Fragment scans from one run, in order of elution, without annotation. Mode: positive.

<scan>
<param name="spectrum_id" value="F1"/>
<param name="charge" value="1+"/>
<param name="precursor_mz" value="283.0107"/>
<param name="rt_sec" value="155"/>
<mzs>89.1229 107.0804 133.1143 140.9184 151.1322 165.1785 169.0591 175.2220 177.0485 187.0667 195.0824 201.0100 205.0667 208.0164 219.1917 221.2075 223.1960 224.1465 239.2072 250.1581 251.1496 265.1880 266.1229</mzs>
<intensities>47 3 100 2 6 3 3 6 89 12 24 8 6 13 5 10 23 3 20 4 7 33 16</intensities>
</scan>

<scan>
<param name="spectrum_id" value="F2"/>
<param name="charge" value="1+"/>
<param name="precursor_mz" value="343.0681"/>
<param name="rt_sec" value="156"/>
<mzs>137.9882 154.0390 181.1478 197.0795 198.0366 225.1914 239.0747 241.1240 255.2258 261.1273 268.1173 285.1762 301.0886 311.0231 325.2137</mzs>
<intensities>19 6 2 10 100 4 3 5 3 3 8 3 20 82 4</intensities>
</scan>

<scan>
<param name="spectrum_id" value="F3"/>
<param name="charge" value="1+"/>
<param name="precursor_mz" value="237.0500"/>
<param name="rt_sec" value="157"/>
<mzs>104.1356 119.0624 123.0853 138.1005 141.1256 149.1374 162.0093 163.1866 167.0062 177.1295 179.2093 193.0820 201.1955 205.0036 218.2076 219.2676 234.1890</mzs>
<intensities>4 20 2 2 2 3 3 9 3 4 4 3 2 100 3 17 2</intensities>
</scan>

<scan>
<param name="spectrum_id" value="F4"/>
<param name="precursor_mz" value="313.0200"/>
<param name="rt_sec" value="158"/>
<mzs>81.0738 175.1068 177.0904 180.0498 181.1566 183.1406 195.1623 197.1433 199.0801 200.0781 203.0535 207.0931 208.2470 209.1247 211.0125 213.1357 225.1448 226.9463 229.1035 231.0557 237.1597 238.0494 239.1052 243.2108 249.1570 252.1015 253.0816 255.1567 267.1656 268.9448 280.2054 281.0337 285.2004 294.1918 295.1206 296.1890</mzs>
<intensities>7 8 6 9 49 8 12 23 9 14 7 7 10 12 10 8 8 77 6 98 54 96 19 8 9 11 93 13 16 100 7 48 8 27 58 12</intensities>
</scan>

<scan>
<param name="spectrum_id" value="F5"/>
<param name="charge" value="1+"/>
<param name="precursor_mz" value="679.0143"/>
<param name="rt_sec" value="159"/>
<mzs>104.9921 186.9956 268.9986</mzs>
<intensities>11 48 100</intensities>
</scan>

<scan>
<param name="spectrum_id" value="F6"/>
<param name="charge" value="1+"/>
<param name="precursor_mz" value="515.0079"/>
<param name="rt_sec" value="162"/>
<mzs>104.9921 186.9955 268.9986</mzs>
<intensities>32 100 47</intensities>
</scan>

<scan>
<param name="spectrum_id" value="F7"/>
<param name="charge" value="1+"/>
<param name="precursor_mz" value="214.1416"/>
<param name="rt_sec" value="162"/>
<mzs>112.9002 140.1009 150.0025 168.1812 185.1819 186.1041 197.1766</mzs>
<intensities>5 12 100 4 10 17 29</intensities>
</scan>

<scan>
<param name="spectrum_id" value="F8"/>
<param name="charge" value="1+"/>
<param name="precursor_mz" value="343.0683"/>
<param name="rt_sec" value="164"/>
<mzs>138.0114 197.1419 198.1107 211.1242 225.0877 241.2024 255.0923 261.2216 268.1743 285.1704 301.0772 311.0410 324.3008 325.2660</mzs>
<intensities>12 5 97 5 3 5 2 4 4 4 5 100 2 2</intensities>
</scan>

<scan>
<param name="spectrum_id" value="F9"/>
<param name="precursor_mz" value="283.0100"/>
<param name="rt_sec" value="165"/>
<mzs>105.1335 111.0998 118.9603 133.1068 143.1143 150.0546 151.1603 169.0200 171.1127 177.0757 181.1270 193.0410 195.1592 197.0994 201.0460 207.2013 208.2377 209.1946 211.1479 212.1905 221.1652 222.1783 223.2276 225.2041 237.2043 238.1721 239.1085 241.2399 247.1991 250.2068 251.0441 253.2193 255.2235 264.0837 265.1342 266.2720</mzs>
<intensities>3 4 7 76 6 6 4 5 4 81 10 4 25 8 14 12 37 7 5 4 10 7 100 6 5 14 20 4 16 9 42 4 8 5 97 18</intensities>
</scan>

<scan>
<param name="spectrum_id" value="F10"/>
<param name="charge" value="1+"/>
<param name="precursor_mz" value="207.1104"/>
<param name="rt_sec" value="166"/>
<mzs>103.1222 121.1168 122.9962 128.8941 133.0134 137.1751 147.0566 149.1154 150.9489 161.1785 163.0056 164.0742 165.2061 173.9812 175.1849 179.2276</mzs>
<intensities>8 42 6 29 49 8 30 14 14 11 16 60 100 17 19 26</intensities>
</scan>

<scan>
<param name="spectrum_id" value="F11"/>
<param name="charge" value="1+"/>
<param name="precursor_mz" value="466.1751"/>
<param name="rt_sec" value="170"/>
<mzs>128.9536 337.0237 351.9865 393.0863 449.1476</mzs>
<intensities>10 21 3 100 9</intensities>
</scan>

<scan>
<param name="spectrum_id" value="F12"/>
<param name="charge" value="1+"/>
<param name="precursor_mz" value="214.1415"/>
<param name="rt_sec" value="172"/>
<mzs>109.1388 113.9483 142.1271 153.1357 156.1602 157.0966 157.9300 164.0582 172.0468 173.2040 178.2278 182.2083 186.2237 196.1042 196.9941</mzs>
<intensities>4 3 6 5 3 2 8 2 3 3 8 7 12 100 26</intensities>
</scan>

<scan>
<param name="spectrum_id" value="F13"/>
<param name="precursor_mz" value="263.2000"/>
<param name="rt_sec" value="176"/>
<mzs>130.0863 156.1384 174.1489 263.1967</mzs>
<intensities>34 8 100 50</intensities>
</scan>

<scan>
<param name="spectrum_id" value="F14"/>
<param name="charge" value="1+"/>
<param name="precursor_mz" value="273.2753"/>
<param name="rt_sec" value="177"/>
<mzs>86.1172 114.0672 133.0208 134.0518 203.1725 227.2689 241.1268 255.2307</mzs>
<intensities>4 5 100 2 3 19 3 41</intensities>
</scan>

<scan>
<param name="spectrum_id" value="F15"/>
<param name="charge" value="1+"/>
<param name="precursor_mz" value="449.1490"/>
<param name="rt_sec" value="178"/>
<mzs>260.9927 337.0239 393.0867 449.1490</mzs>
<intensities>6 54 100 11</intensities>
</scan>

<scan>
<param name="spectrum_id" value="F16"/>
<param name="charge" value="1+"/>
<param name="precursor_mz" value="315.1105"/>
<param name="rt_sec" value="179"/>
<mzs>89.1079 109.1056 121.0419 149.0037 153.0703 161.0700 165.1684 168.1718 177.0840 182.1258 182.9173 209.2637 213.0973 217.1086 223.0183 233.1214 234.2204 239.0881 244.0843 251.0257 253.1995 255.0244 261.0105 268.2260 269.1310 271.2512 272.3092 273.2441 279.2417 283.1602 283.7729 287.1347 296.2239 297.1081 298.1001</mzs>
<intensities>2 3 3 2 7 4 9 2 4 3 6 8 7 7 2 3 2 6 5 9 10 36 3 4 20 7 2 13 11 43 4 13 9 100 10</intensities>
</scan>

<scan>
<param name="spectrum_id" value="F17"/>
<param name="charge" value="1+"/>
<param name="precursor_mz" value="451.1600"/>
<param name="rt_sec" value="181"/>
<mzs>117.0101 135.0208 147.0205 165.0313 175.0155 231.0783 275.0686 313.1204 321.0289 331.1310 339.0403 350.9828 369.1825 377.0917 387.1937 394.0893 395.1019 433.1546 451.1646</mzs>
<intensities>3 3 3 16 5 8 4 5 7 100 12 5 8 44 53 4 99 49 42</intensities>
</scan>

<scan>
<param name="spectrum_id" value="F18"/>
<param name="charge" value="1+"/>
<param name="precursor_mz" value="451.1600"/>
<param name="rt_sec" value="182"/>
<mzs>331.0924 382.9888 387.1914 394.2911 395.1069 433.1393</mzs>
<intensities>3 4 27 11 100 26</intensities>
</scan>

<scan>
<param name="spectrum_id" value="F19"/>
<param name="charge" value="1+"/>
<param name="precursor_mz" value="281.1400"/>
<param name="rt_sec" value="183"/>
<mzs>146.0636 147.0672 148.0594 156.1384 163.0940 164.1009 173.0789 174.0858 174.1490 175.1528 188.0897 189.0963 204.0991 205.1053 206.1114 220.1163 221.1223 248.1105 249.1174 263.1621</mzs>
<intensities>15 11 54 2 3 3 2 2 17 2 8 8 2 19 23 49 100 5 12 4</intensities>
</scan>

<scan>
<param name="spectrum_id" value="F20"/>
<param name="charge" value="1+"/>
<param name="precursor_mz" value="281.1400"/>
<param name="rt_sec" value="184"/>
<mzs>89.0356 146.1119 147.0520 148.0341 160.0213 174.1530 204.0577 205.0785 206.0943 207.1176 220.1053 221.1171 235.1569 237.1038 239.1693 245.1426 248.1005 249.0927 263.1667 264.1145</mzs>
<intensities>5 11 11 59 5 16 3 16 16 6 6 22 4 2 2 7 47 100 48 4</intensities>
</scan>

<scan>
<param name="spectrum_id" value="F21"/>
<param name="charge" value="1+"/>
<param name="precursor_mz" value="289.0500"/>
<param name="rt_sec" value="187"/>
<mzs>105.0334 106.0863 110.0645 161.0363 163.0520 165.0674 176.0710 177.0677 179.0470 179.9842 180.9888 181.9818 193.0625 211.0734 219.0770 243.0505 244.0341 246.1490 257.0340 260.0287 261.2217 265.9906 270.0620 270.2432 271.0685 272.0531</mzs>
<intensities>35 11 8 27 45 10 13 17 20 8 9 52 62 12 8 10 11 18 100 21 13 20 15 21 29 23</intensities>
</scan>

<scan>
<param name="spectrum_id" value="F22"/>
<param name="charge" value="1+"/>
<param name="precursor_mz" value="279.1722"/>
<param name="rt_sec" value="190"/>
<mzs>146.0663 149.0183 174.1497 204.9800 261.2426</mzs>
<intensities>100 8 34 43 15</intensities>
</scan>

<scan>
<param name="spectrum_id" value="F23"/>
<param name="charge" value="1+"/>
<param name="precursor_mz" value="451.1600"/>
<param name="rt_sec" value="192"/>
<mzs>117.0101 135.0208 147.0208 165.0313 175.0157 181.0261 231.0784 275.0686 313.1202 321.0288 331.1310 339.0401 369.1829 377.0919 387.1938 395.1022 433.1546 451.1652</mzs>
<intensities>4 3 3 15 6 2 7 4 5 7 100 13 8 42 57 91 51 40</intensities>
</scan>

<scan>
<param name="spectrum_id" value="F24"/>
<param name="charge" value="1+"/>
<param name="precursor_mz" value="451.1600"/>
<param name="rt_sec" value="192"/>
<mzs>331.1903 377.1637 387.1738 395.0537 395.6646 433.1082</mzs>
<intensities>4 2 59 100 2 46</intensities>
</scan>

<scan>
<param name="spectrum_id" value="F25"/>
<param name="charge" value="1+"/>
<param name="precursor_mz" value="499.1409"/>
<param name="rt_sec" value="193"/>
<mzs>189.0313 198.9923 213.0081 245.0940 331.0864 387.0165 443.0789 499.1418</mzs>
<intensities>19 17 11 26 3 31 100 10</intensities>
</scan>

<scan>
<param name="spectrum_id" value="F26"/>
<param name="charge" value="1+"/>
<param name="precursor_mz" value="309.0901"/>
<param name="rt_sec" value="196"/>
<mzs>123.0849 129.0263 130.0483 139.1463 143.1268 144.0641 171.1273 172.0531 175.0548 176.1038 177.1693 183.1893 191.2094 195.1400 197.1405 218.0750 219.1329 220.1918 221.2017 231.1855 233.2344 235.2996 245.2362 247.3022 248.1506 249.2147 251.1884 266.2660 267.2289 272.2985 273.1674 277.1990 281.1192 290.2118 291.1879 292.2597</mzs>
<intensities>7 42 7 4 4 7 48 14 6 90 18 4 5 5 4 51 16 5 7 4 5 5 5 4 6 15 9 14 7 5 13 40 11 34 100 9</intensities>
</scan>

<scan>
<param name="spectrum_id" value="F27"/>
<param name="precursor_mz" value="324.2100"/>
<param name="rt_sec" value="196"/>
<mzs>92.9689 99.0438 202.1298 203.1357 208.1274 217.1024 231.1064 232.1133 246.1853 247.1880 248.1918 259.1025 260.1078 263.1327 265.1436 291.1277 292.1332 294.1495</mzs>
<intensities>2 48 2 3 5 4 4 8 12 7 40 6 16 23 6 100 12 17</intensities>
</scan>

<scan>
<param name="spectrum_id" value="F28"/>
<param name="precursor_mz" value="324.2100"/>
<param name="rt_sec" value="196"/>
<mzs>98.9988 246.1687 247.1846 248.1749 265.1038 291.1332 306.3145</mzs>
<intensities>3 36 24 100 3 4 3</intensities>
</scan>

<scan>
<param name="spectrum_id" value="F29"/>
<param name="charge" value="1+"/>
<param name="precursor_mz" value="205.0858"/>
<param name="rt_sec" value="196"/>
<mzs>145.1012 159.1174 163.1121 177.1274 187.1120 187.1485</mzs>
<intensities>60 58 100 39 87 59</intensities>
</scan>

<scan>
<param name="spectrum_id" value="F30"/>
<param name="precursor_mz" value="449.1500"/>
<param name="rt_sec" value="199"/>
<mzs>260.9925 337.0237 393.0866 449.1465</mzs>
<intensities>9 35 100 25</intensities>
</scan>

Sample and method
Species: Homo sapiens
Mass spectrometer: LTQ Velos ETD
This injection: material: cerebrospinal fluid; method: LC-MS/MS lipidomics, positive mode; clinical group: reference population, no known metabolic disease
Study: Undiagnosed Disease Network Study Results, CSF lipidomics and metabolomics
